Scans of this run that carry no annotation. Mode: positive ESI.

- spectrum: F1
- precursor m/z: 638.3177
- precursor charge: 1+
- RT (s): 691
mz	Relative intensity
228.9936	100.0
230.1712	17.1
344.1491	61.6
345.3095	68.3
410.1383	28.7
411.0805	25.7
480.1715	10.2
508.3145	27.2
551.7394	20.1
556.1021	20.8
604.3483	15.0
615.5523	17.0
620.9644	83.0
627.2207	43.1
//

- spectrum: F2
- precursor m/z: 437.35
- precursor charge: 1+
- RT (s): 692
mz	Relative intensity
239.0810	4.2
323.0325	6.9
366.3959	5.1
379.1163	7.4
391.1450	40.0
392.0196	100.0
392.8975	4.9
395.8983	5.1
405.1220	4.7
419.1133	48.6
420.0911	7.0
420.7280	4.0
428.6754	8.9
//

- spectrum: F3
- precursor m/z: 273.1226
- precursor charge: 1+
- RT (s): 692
mz	Relative intensity
89.9574	4.0
169.0808	8.4
185.0920	7.4
197.8694	4.8
201.0272	14.1
213.2249	12.2
227.0747	4.9
230.0714	28.5
240.9833	100.0
244.0064	7.5
255.1302	6.0
//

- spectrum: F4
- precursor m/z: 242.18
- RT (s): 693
mz	Relative intensity
97.0075	8.2
149.8699	7.0
153.9363	14.7
167.9331	9.4
181.9913	6.7
186.1074	18.0
197.0241	70.6
201.0469	59.3
205.8482	11.0
211.9639	6.8
214.1132	9.5
224.0580	100.0
225.1803	41.8
226.8147	18.7
//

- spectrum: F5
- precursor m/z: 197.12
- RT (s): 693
mz	Relative intensity
134.9647	59.4
161.0502	13.4
179.0245	100.0
//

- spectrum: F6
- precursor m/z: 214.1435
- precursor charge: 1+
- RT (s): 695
mz	Relative intensity
158.0206	5.7
172.8558	11.0
178.1222	4.6
181.9188	11.1
196.0906	10.7
197.0097	100.0
//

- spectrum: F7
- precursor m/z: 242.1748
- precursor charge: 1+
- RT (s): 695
mz	Relative intensity
123.0504	6.0
164.9783	5.5
169.1865	4.6
198.1293	100.0
202.0354	13.0
207.1017	17.1
211.1273	4.2
215.0341	6.1
220.0504	6.1
222.0901	6.0
224.9622	91.1
225.8530	10.3
230.7541	4.9
//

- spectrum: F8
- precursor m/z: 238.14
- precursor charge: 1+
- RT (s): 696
mz	Relative intensity
101.0324	7.1
132.1740	11.4
151.9553	4.7
193.1558	46.8
195.0618	19.9
195.9675	11.8
197.0103	42.2
205.0638	8.5
206.2469	8.1
209.9680	5.2
211.1608	8.8
220.1021	100.0
220.9871	16.5
238.1423	61.0
//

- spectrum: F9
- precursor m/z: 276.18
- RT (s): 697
mz	Relative intensity
171.1083	26.1
173.1443	13.4
185.9513	5.9
216.0146	39.2
218.2488	6.0
234.1721	7.9
234.8965	100.0
241.1955	13.7
246.8232	5.7
248.2872	6.8
251.0651	5.8
258.0862	27.7
259.0113	51.6
266.7581	8.4
//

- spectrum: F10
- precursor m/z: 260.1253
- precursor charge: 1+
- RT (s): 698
mz	Relative intensity
188.0906	9.6
214.0047	19.9
216.1629	9.4
218.0761	7.1
219.0959	100.0
224.8431	16.3
229.0975	5.3
231.9965	6.1
235.2982	5.9
239.0527	45.7
241.0652	9.5
242.1528	16.5
243.0890	23.2
247.7503	16.2
//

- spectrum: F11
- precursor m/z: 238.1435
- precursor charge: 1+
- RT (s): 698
mz	Relative intensity
111.1039	11.9
122.9532	10.0
133.1003	14.1
161.1528	7.6
163.0845	34.2
170.9087	10.5
193.0678	17.6
195.1272	31.8
197.0014	21.0
198.0278	15.1
203.2357	17.5
206.8484	7.5
219.1000	8.8
220.9098	100.0
//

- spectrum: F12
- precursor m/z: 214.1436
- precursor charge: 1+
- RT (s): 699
mz	Relative intensity
94.9938	4.8
122.9870	4.5
168.9089	5.1
173.8568	6.5
182.9646	4.2
187.1143	6.2
197.1990	10.1
198.0544	100.0
//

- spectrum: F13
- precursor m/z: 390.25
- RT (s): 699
mz	Relative intensity
227.1156	30.5
265.0712	12.1
266.9338	32.8
295.2414	13.1
304.1208	21.6
316.8022	23.7
319.0945	71.3
337.0785	96.3
348.9893	78.6
355.0344	100.0
367.2266	12.3
372.0615	44.8
372.8639	31.0
380.8639	27.8
//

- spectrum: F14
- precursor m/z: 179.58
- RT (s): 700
mz	Relative intensity
92.9808	13.7
106.9870	65.9
107.9235	5.7
120.9833	9.9
122.9895	11.9
132.9539	64.2
134.0285	7.4
135.0960	11.5
136.9841	9.1
150.9479	7.7
159.0191	100.0
160.9883	81.9
162.0392	9.4
167.8105	54.0
//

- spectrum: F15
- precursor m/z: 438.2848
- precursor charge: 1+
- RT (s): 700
mz	Relative intensity
175.1516	15.7
199.0218	18.5
263.3104	20.2
289.9289	23.5
340.1352	45.0
361.7457	15.6
392.2333	57.5
393.0335	33.7
402.7104	59.6
403.2353	18.9
406.2349	15.6
420.2067	100.0
421.2101	40.7
429.5287	43.7
//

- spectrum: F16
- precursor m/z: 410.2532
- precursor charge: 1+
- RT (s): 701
mz	Relative intensity
175.1485	21.1
179.0519	14.9
224.2251	26.1
274.0851	13.3
291.2436	22.8
308.0610	12.1
350.2266	33.1
352.9496	21.0
372.2420	13.7
374.1701	14.6
387.1723	23.6
392.1570	100.0
393.1091	37.5
400.8265	20.9
//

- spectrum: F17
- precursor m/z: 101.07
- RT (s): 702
mz	Relative intensity
59.0144	75.9
71.9557	7.8
83.0377	100.0
83.9981	19.2
//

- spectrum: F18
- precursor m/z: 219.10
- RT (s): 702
mz	Relative intensity
129.0824	9.3
131.1529	23.3
134.9191	13.7
145.0717	20.4
163.0406	11.1
173.0139	26.7
175.0349	19.2
177.1022	34.4
178.0465	12.2
191.1145	13.1
198.0928	62.2
201.0981	100.0
206.9309	22.4
209.9793	12.1
//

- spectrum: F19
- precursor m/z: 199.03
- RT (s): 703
mz	Relative intensity
82.9102	16.4
94.9172	10.1
96.9585	17.1
107.0096	13.1
120.9513	10.3
135.0240	40.4
136.0279	39.7
137.0584	31.1
157.8961	9.8
163.0547	15.6
179.0701	16.2
180.0411	63.8
181.0161	100.0
182.1000	9.3
//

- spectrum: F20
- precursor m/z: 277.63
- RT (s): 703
mz	Relative intensity
161.0420	15.9
171.1661	7.2
180.1386	9.3
185.0727	8.1
197.0551	10.2
203.2188	9.1
217.1233	14.3
235.0065	17.4
236.0007	10.8
236.9115	25.0
241.1569	6.1
249.0917	15.5
259.0343	100.0
260.1664	34.9
//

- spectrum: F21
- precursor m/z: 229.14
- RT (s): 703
mz	Relative intensity
95.0001	4.7
108.9695	48.0
119.0178	12.1
137.0127	12.7
154.9952	100.0
187.8161	7.5
207.8542	6.2
211.1138	7.3
//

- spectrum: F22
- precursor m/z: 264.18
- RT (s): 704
mz	Relative intensity
218.1678	15.2
221.1140	4.2
221.9288	6.3
229.2328	30.7
232.2122	5.2
235.8580	13.1
244.0163	7.2
246.0691	17.1
246.9300	100.0
//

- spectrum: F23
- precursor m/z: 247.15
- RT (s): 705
mz	Relative intensity
112.1220	8.8
123.9310	7.2
171.1712	12.4
200.9828	25.5
203.1230	7.7
205.1363	11.4
205.9200	7.4
219.1608	9.7
226.1861	12.5
228.1553	11.1
229.0643	100.0
230.1029	8.2
235.0778	11.4
238.0626	9.2
//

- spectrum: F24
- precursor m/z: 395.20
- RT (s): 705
mz	Relative intensity
197.9841	9.7
202.0103	11.3
261.2776	7.1
285.1614	9.8
307.1466	9.3
313.1314	23.3
321.0293	13.2
325.1778	8.9
338.8358	7.4
349.3361	6.6
353.0735	100.0
358.9748	35.1
377.2311	46.1
385.7155	6.1
//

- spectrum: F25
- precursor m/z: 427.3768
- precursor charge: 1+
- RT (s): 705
mz	Relative intensity
128.9934	30.4
215.0237	9.7
251.1344	8.1
268.8631	100.0
274.1761	32.2
287.0361	74.0
301.0718	8.2
370.1406	7.0
373.3189	8.0
391.1494	19.0
408.8177	5.5
409.3337	12.9
410.1617	5.5
418.9027	12.0
//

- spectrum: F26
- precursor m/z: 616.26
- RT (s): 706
mz	Relative intensity
260.9343	37.9
263.2743	42.8
281.0883	31.1
468.8195	27.9
484.1586	34.7
511.2362	76.7
525.7434	29.7
534.2168	79.6
569.8171	52.7
580.7427	70.6
591.9750	31.2
597.9333	94.5
598.4653	100.0
599.1024	40.4
//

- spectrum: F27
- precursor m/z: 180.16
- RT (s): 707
mz	Relative intensity
108.1155	5.0
158.9449	100.0
162.0516	16.6
163.0314	4.4
167.8487	56.3
//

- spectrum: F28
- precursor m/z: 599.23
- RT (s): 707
mz	Relative intensity
331.0778	21.7
373.2820	37.4
421.2059	24.3
453.4112	36.9
468.3087	51.3
479.5278	16.6
524.9844	37.6
532.8979	33.4
574.6999	19.1
580.3554	21.2
581.1428	100.0
581.8094	40.9
589.6180	20.6
592.5693	28.8
//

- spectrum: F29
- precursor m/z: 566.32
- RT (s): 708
mz	Relative intensity
302.2409	8.2
397.3878	7.3
419.2505	7.1
481.4307	9.0
490.9704	45.3
509.3903	7.7
513.1479	19.6
514.1561	10.5
521.3126	9.1
528.1248	24.9
531.0869	32.3
537.6315	7.0
548.2878	100.0
549.0096	25.3
//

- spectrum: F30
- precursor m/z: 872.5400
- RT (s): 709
mz	Relative intensity
253.1981	6.6
529.2527	11.2
635.6233	13.3
661.0095	10.3
738.2815	31.1
819.0734	6.0
827.1561	14.0
854.6628	7.1
855.2676	100.0
//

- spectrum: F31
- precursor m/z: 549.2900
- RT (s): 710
mz	Relative intensity
263.0800	53.5
339.1176	76.2
356.3539	68.0
383.3990	66.0
419.1386	62.5
421.2101	64.8
470.8314	74.7
474.8338	70.7
481.3177	65.4
507.1416	50.4
513.2805	100.0
531.0828	95.6
533.9288	78.0
539.7639	76.7
//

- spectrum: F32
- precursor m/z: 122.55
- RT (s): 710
mz	Relative intensity
78.9167	5.4
94.9702	100.0
102.0254	20.8
105.0783	40.2
112.8994	92.3
//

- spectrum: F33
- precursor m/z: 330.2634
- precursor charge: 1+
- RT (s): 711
mz	Relative intensity
277.2756	5.9
284.9944	12.4
295.2387	55.0
313.1557	100.0
//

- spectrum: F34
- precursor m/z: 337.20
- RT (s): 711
mz	Relative intensity
157.1277	4.9
161.0636	6.0
175.1543	4.8
185.0172	13.1
187.2415	7.1
199.1863	14.4
203.1371	5.1
209.1868	7.2
217.1164	6.5
227.0753	34.6
245.2100	44.8
263.0450	15.1
300.9380	7.9
319.1050	100.0
//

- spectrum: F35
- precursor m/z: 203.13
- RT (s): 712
mz	Relative intensity
96.9019	6.0
121.0416	4.9
132.9333	10.8
135.0332	7.4
142.1220	20.9
143.0834	37.8
151.0765	4.5
157.0620	27.1
159.1528	10.3
160.9456	11.5
161.9833	4.8
171.0130	5.0
175.0738	9.1
184.9376	100.0
//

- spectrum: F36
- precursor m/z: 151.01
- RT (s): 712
mz	Relative intensity
88.9004	100.0
95.0241	5.0
104.9996	5.3
106.9297	21.5
109.0682	16.8
123.0125	35.3
127.9762	10.9
133.0381	93.2
//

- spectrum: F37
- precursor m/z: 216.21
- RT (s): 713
mz	Relative intensity
171.0367	10.8
172.1412	8.1
174.8770	41.7
186.0630	4.6
187.8306	4.1
195.2138	32.4
197.9825	100.0
199.1447	19.8
206.9413	15.3
//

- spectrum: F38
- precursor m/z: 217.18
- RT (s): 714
mz	Relative intensity
126.9061	19.5
145.0268	12.9
155.0828	15.8
157.1033	21.7
171.0084	52.2
172.0402	41.0
173.1261	30.5
175.0890	12.4
175.8961	39.1
185.1045	18.7
188.1456	14.4
197.1760	13.3
199.0015	100.0
200.0343	26.1
//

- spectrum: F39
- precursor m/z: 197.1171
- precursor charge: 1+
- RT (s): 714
mz	Relative intensity
135.0662	59.3
161.0045	13.3
178.9799	100.0
//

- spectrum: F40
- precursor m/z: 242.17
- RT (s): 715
mz	Relative intensity
121.9547	5.5
126.1318	9.1
185.9765	11.9
196.1389	29.0
197.1022	53.1
199.2173	12.9
200.0983	12.0
200.8260	32.1
210.2242	7.3
211.9026	17.4
214.0255	7.0
224.2122	100.0
225.2493	24.0
233.1138	17.7
//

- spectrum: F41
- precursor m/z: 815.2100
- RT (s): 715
mz	Relative intensity
492.7480	55.5
495.1967	46.3
516.4432	32.4
678.9844	83.7
723.9153	100.0
761.2494	54.2
778.3785	77.5
784.5323	33.5
796.6548	83.1
797.7256	81.9
804.0334	31.2
//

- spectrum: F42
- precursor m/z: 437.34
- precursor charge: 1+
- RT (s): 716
mz	Relative intensity
148.9817	4.2
239.0207	5.0
308.9955	5.4
321.0540	7.9
334.0687	7.2
363.3678	4.3
375.2388	8.7
390.9573	45.0
391.9831	100.0
397.0830	5.3
405.3828	23.2
419.2705	44.4
420.1631	7.3
428.1342	20.4
//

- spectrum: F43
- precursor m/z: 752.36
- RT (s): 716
mz	Relative intensity
226.2188	8.9
286.0804	49.5
308.0908	6.2
326.1323	9.1
401.2321	32.3
497.2402	8.1
548.2788	7.0
649.5049	7.7
663.0052	5.2
676.7711	22.4
677.3549	100.0
733.8295	11.9
734.3804	17.5
735.1135	4.8
//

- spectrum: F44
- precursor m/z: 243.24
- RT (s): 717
mz	Relative intensity
187.0685	6.7
196.9086	4.7
198.1121	100.0
201.8297	8.0
207.2209	8.9
225.0455	32.4
226.0858	10.7
//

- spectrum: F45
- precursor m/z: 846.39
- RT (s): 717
mz	Relative intensity
345.1301	15.3
528.3094	18.9
603.4817	90.8
617.4629	100.0
665.4434	30.7
674.3869	13.4
681.1150	32.7
715.3334	8.7
774.0620	43.8
784.5000	10.4
820.5834	5.4
//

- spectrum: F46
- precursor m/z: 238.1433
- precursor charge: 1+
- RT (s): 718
mz	Relative intensity
102.9555	8.2
162.1498	7.2
175.0538	12.8
178.9276	9.1
193.9194	10.2
196.9214	27.3
206.0465	13.5
208.1780	8.7
209.2425	13.7
210.2573	9.8
217.0346	8.6
220.0768	100.0
221.1133	56.6
228.8384	15.6
//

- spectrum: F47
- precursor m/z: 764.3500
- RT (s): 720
mz	Relative intensity
277.1204	4.1
391.3138	4.3
504.1728	17.8
604.9415	6.5
633.1253	100.0
634.2272	18.4
651.1576	31.5
688.7703	5.8
728.6390	4.5
746.1943	23.0
747.2235	24.4
//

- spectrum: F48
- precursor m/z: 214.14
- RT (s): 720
mz	Relative intensity
143.0767	6.0
146.8835	7.1
154.1036	4.6
157.9685	27.6
167.0923	5.7
167.8709	29.0
168.9561	4.3
173.0274	55.4
178.0317	17.3
181.9709	5.8
192.9805	10.6
196.0119	37.5
197.0630	100.0
202.9067	6.7
//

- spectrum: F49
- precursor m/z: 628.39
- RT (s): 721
mz	Relative intensity
326.1545	10.4
482.5434	5.3
497.1298	9.7
500.8270	5.3
517.4944	6.0
566.7444	14.9
567.8414	6.8
569.4714	10.4
574.9429	5.6
592.4733	6.0
610.3127	43.2
611.2026	100.0
619.1857	6.2
619.9390	8.1
//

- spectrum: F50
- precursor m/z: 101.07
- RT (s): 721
mz	Relative intensity
58.9242	100.0
72.8978	23.8
79.9744	11.8
83.0288	6.3
88.9252	37.2
//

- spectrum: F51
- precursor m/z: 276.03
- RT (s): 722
mz	Relative intensity
84.0745	7.2
161.9782	9.3
171.1346	6.4
171.9959	5.8
197.2494	5.7
208.2277	6.4
215.1144	78.9
215.9440	14.5
219.2301	5.8
234.8831	100.0
257.0361	17.2
258.1292	45.4
258.9356	37.4
261.8391	5.7
//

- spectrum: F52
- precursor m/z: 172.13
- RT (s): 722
mz	Relative intensity
88.9867	11.1
89.9718	7.7
125.9401	10.9
130.9581	4.2
155.0378	100.0
//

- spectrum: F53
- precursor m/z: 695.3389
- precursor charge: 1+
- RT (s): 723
mz	Relative intensity
229.2349	100.0
344.2020	56.4
395.2862	9.7
449.0240	16.7
467.0739	95.4
564.1558	42.8
618.8206	6.1
620.0884	6.1
642.5273	11.5
645.0065	10.3
651.2818	7.0
677.2606	70.0
677.8087	12.0
678.3540	6.7
//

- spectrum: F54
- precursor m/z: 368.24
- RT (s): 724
mz	Relative intensity
237.2015	4.4
255.2065	8.9
273.1200	15.0
290.2182	86.7
291.2236	4.1
305.1129	5.7
308.3073	4.1
327.1720	4.7
332.1076	4.1
350.0774	100.0
351.0814	7.2
//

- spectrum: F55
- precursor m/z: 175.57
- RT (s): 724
mz	Relative intensity
87.9732	10.5
104.9327	11.0
115.0915	11.0
129.8910	24.3
130.9831	13.3
132.9146	95.8
133.9366	100.0
143.0521	28.3
147.1174	33.8
148.0538	38.4
150.9300	11.0
157.1173	39.4
159.0673	10.7
170.9169	10.0
//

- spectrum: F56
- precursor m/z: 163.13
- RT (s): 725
mz	Relative intensity
72.9153	7.7
88.8802	35.8
90.9469	6.6
101.0548	11.4
106.8851	100.0
120.9398	10.7
121.9365	25.4
135.0806	8.5
141.9013	4.7
145.1050	13.8
//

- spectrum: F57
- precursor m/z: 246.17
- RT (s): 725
mz	Relative intensity
185.0025	13.3
188.1711	9.8
200.2108	25.7
201.1905	8.3
204.1831	8.7
205.1099	27.4
209.1646	11.7
216.1201	10.1
223.9874	16.5
224.9530	34.2
228.2758	78.6
229.0797	100.0
234.1390	8.0
236.9562	16.1
//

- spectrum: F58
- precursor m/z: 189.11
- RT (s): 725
mz	Relative intensity
80.9372	6.8
105.0556	6.3
116.0350	12.7
116.9191	6.2
143.0591	6.6
144.9850	9.2
146.9302	15.5
148.0114	92.0
155.8189	10.8
157.9142	6.8
160.9766	25.6
165.8032	8.0
168.7972	7.2
171.1189	100.0
//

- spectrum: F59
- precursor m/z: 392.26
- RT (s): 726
mz	Relative intensity
148.9500	100.0
149.9496	65.8
166.8967	30.3
167.9601	11.4
260.2742	6.9
260.8076	7.8
267.0748	7.6
279.0002	8.1
279.9456	46.3
297.0709	9.6
332.2693	8.2
339.3289	7.6
374.1014	28.5
//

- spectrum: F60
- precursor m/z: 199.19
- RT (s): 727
mz	Relative intensity
68.9716	6.4
81.0388	8.1
82.9381	12.4
84.0918	4.5
96.0286	4.5
96.9974	8.3
98.0948	9.9
111.0214	9.2
135.1518	6.4
157.9677	100.0
163.1107	4.1
178.2095	8.4
181.0245	46.7
186.7874	6.2
//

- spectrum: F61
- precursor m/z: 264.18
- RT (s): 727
mz	Relative intensity
222.0535	5.6
223.0612	9.5
229.0904	100.0
246.1746	12.3
246.9761	36.7
//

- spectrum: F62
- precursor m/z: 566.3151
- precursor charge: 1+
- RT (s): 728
mz	Relative intensity
184.0141	14.8
256.1965	14.0
319.0145	11.0
387.3242	10.4
432.4859	21.1
434.4270	16.5
481.3423	13.6
502.0279	17.9
526.1273	12.7
530.5079	36.2
531.2641	25.2
548.3174	100.0
548.9877	22.2
556.7440	27.4
//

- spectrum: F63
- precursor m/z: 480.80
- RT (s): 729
mz	Relative intensity
177.0367	5.9
199.0979	9.4
221.0529	6.0
309.0712	8.7
397.8530	4.3
426.8648	4.7
428.1768	4.1
437.2616	4.9
450.3375	8.7
461.9983	8.9
463.2131	12.5
472.1314	100.0
472.7567	18.1
//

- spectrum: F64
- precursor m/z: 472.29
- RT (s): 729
mz	Relative intensity
155.0408	26.2
177.0535	100.0
199.0178	78.3
220.9539	71.2
243.1217	36.5
264.9027	49.6
340.1600	32.7
371.3703	32.3
397.3543	26.5
419.2756	30.2
426.0028	26.0
428.1415	44.8
454.2517	47.7
463.7408	25.6
//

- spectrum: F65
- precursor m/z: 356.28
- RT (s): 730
mz	Relative intensity
122.9810	100.0
149.0284	4.4
154.0911	34.7
185.0318	17.0
310.6953	5.2
315.0624	5.7
338.1674	13.2
339.0836	4.3
346.7037	6.8
//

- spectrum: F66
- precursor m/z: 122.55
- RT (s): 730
mz	Relative intensity
57.0322	63.9
60.0689	51.7
80.9021	65.7
94.0000	9.3
94.8979	100.0
101.9857	76.6
//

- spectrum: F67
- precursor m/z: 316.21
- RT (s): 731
mz	Relative intensity
170.9656	25.8
193.0949	4.6
210.9024	68.6
245.0611	28.9
263.1397	100.0
280.9912	96.3
298.2291	8.1
//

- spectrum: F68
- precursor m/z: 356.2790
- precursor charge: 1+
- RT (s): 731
mz	Relative intensity
123.0091	100.0
123.9864	11.7
154.0409	28.4
155.0566	4.3
185.0642	29.9
186.0684	5.8
339.0939	9.4
//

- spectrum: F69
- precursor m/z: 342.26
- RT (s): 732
mz	Relative intensity
123.0133	33.2
140.0545	100.0
185.0818	8.3
260.9432	4.5
295.9861	4.6
306.3126	8.4
307.1293	5.7
324.2248	27.3
324.8992	6.8
//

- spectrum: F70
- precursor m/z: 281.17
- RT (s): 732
mz	Relative intensity
133.0759	4.1
199.1955	5.8
216.8726	4.8
227.0734	10.6
234.9527	5.8
245.0448	33.8
263.0199	100.0
//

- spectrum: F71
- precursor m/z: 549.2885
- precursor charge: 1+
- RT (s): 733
mz	Relative intensity
183.9978	11.9
204.0328	9.1
319.8824	10.7
327.0404	12.5
337.3279	16.1
368.9652	8.8
385.3734	8.6
436.4125	27.3
481.2048	18.0
509.2864	11.1
510.6648	9.4
513.1564	38.3
527.2459	34.5
531.2463	100.0
//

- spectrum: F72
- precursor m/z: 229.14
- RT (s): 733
mz	Relative intensity
66.9702	4.2
108.9728	44.5
118.9791	5.2
136.9969	6.2
147.0158	4.7
155.0404	100.0
186.9440	4.6
187.8037	12.5
201.0712	6.9
211.0819	15.3
//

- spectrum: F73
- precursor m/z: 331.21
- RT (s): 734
mz	Relative intensity
149.0543	6.0
216.9906	4.6
219.0416	4.8
249.2014	9.3
265.2345	9.7
267.1306	15.8
268.1819	5.3
273.2825	5.6
277.2441	32.3
285.0926	24.5
295.2197	45.4
313.1099	100.0
//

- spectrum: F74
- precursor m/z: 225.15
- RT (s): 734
mz	Relative intensity
108.8600	19.9
121.0813	5.3
122.9949	11.5
139.0209	9.2
149.1257	7.9
151.1152	4.7
165.0151	41.4
167.0299	59.4
183.1204	26.9
189.1260	11.5
192.9272	23.9
206.9978	100.0
208.1472	5.3
215.8848	4.1
//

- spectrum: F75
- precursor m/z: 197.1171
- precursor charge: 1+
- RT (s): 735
mz	Relative intensity
135.0115	54.2
161.0346	14.6
179.0330	100.0
//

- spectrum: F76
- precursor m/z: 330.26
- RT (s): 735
mz	Relative intensity
246.2406	5.2
264.1520	25.5
267.0401	4.5
271.1133	4.0
276.2376	48.6
277.2537	6.5
282.0870	11.4
294.2476	100.0
312.1672	86.0
//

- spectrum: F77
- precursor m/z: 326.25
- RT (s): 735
mz	Relative intensity
158.0928	6.3
160.0631	5.8
214.1037	9.7
215.0271	7.1
218.2087	8.5
243.2548	5.7
263.0996	10.8
269.3263	25.3
270.2617	74.0
281.2488	6.6
283.2184	5.9
291.2350	6.5
308.1176	25.9
309.0986	100.0
//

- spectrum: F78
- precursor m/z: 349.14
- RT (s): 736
mz	Relative intensity
122.1161	4.5
226.9395	20.1
263.1687	5.1
281.3096	7.3
291.1062	22.9
295.1925	11.0
299.1024	19.1
303.0378	13.0
313.0258	55.0
321.2780	4.4
330.3859	25.6
331.0697	100.0
//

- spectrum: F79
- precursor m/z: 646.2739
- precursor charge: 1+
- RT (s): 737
mz	Relative intensity
284.1448	32.4
376.3660	25.0
388.0515	31.7
438.0056	20.8
478.1176	20.0
480.5386	54.2
498.2895	23.3
528.2552	28.3
596.1531	57.5
610.9765	47.5
612.4147	25.8
628.2710	100.0
629.2029	18.8
637.2335	42.1
//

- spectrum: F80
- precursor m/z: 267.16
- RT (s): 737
mz	Relative intensity
150.9893	4.2
192.9551	10.1
211.0203	5.1
231.1146	10.7
249.1107	100.0
//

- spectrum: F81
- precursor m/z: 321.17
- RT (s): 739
mz	Relative intensity
149.0539	6.9
156.1198	9.1
179.1661	10.1
186.9737	5.1
193.0962	18.8
201.1746	7.8
229.2504	22.9
233.2176	13.1
272.1891	5.5
275.0877	10.0
279.0622	84.7
285.0553	12.6
289.1065	6.8
303.0930	100.0
//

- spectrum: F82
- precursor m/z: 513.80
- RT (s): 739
mz	Relative intensity
188.1012	5.5
232.1706	4.3
265.0967	5.0
276.0715	6.0
298.1841	7.2
342.0983	4.1
483.2670	8.3
491.2869	10.1
505.0866	100.0
505.7533	9.8
//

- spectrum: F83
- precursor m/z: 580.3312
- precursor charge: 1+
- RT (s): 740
mz	Relative intensity
240.0419	16.7
281.2823	23.5
319.0366	17.0
428.4118	15.9
518.2584	23.9
523.2999	48.4
524.1584	33.2
530.7249	68.3
535.4468	18.5
544.6594	29.1
550.4495	18.2
560.9239	15.6
562.3511	100.0
563.1888	53.1
//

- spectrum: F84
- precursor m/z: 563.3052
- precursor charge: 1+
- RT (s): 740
mz	Relative intensity
267.1944	19.1
369.1378	33.3
409.1860	26.1
460.9477	28.6
473.2852	31.9
517.1667	44.8
526.7985	65.9
537.3511	35.8
538.6654	26.7
541.7405	46.7
544.7494	95.6
545.5621	100.0
551.2488	19.6
554.4031	74.1
//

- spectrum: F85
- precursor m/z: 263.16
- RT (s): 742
mz	Relative intensity
134.9244	4.2
142.9579	4.7
146.9740	5.3
161.0530	5.8
163.0916	10.4
199.0958	15.6
203.1855	5.5
208.9862	7.4
217.0039	18.2
221.1331	13.7
227.1032	22.9
245.0513	100.0
//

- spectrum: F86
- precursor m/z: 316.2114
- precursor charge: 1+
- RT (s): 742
mz	Relative intensity
148.8558	5.6
171.0740	6.7
171.8817	19.3
211.1174	23.1
212.0174	62.6
236.0401	6.1
246.1892	42.7
263.0714	13.7
264.1367	100.0
270.9939	8.9
280.9996	12.0
282.0181	90.3
289.0401	8.6
299.0847	58.1
//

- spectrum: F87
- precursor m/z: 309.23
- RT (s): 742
mz	Relative intensity
100.9775	5.2
114.9985	9.2
116.8454	90.4
175.0859	100.0
193.0729	37.1
233.1304	45.3
250.2665	5.0
251.0623	26.8
262.8788	12.8
273.1104	11.0
291.0254	80.3
291.9022	10.1
//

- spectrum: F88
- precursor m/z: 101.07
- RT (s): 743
mz	Relative intensity
57.0047	4.2
58.9053	43.4
59.8932	100.0
72.8845	12.2
83.9289	7.7
//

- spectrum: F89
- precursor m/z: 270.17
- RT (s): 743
mz	Relative intensity
87.8754	6.5
160.0905	5.9
180.1781	6.2
191.0839	8.9
207.0148	10.8
214.2258	11.2
224.9829	100.0
228.1828	6.2
228.9123	13.8
234.1298	12.2
247.1627	9.3
252.0907	32.0
253.3195	9.0
261.7567	6.4
//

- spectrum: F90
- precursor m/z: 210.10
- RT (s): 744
mz	Relative intensity
127.0412	100.0
128.1111	29.7
153.9626	11.6
164.2022	19.4
168.0542	30.5
168.9520	60.1
173.8765	30.0
182.0956	11.2
183.1056	14.9
189.0721	10.4
192.1340	44.0
193.1200	20.4
194.2477	22.3
200.0096	12.7
//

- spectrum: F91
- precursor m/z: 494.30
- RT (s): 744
mz	Relative intensity
154.8478	18.7
176.9788	14.2
212.0180	11.6
220.9999	100.0
243.1509	56.4
396.9472	45.8
403.4442	13.8
421.4026	8.3
450.3819	26.8
457.3401	12.1
458.4956	20.3
472.4694	20.0
476.2359	60.1
485.2388	11.4
//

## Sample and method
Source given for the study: sea water
Mass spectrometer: TSQ Vantage (Thermo Scientific)
Setting: coastal bay, surface water
Material: surface seawater
Method: reverse phase LC, TSQ Vantage SRM, ESI
Study: MetaboLights MTBLS293 - GNPS Metabolites from surface seawater collected in Narragansett Bay
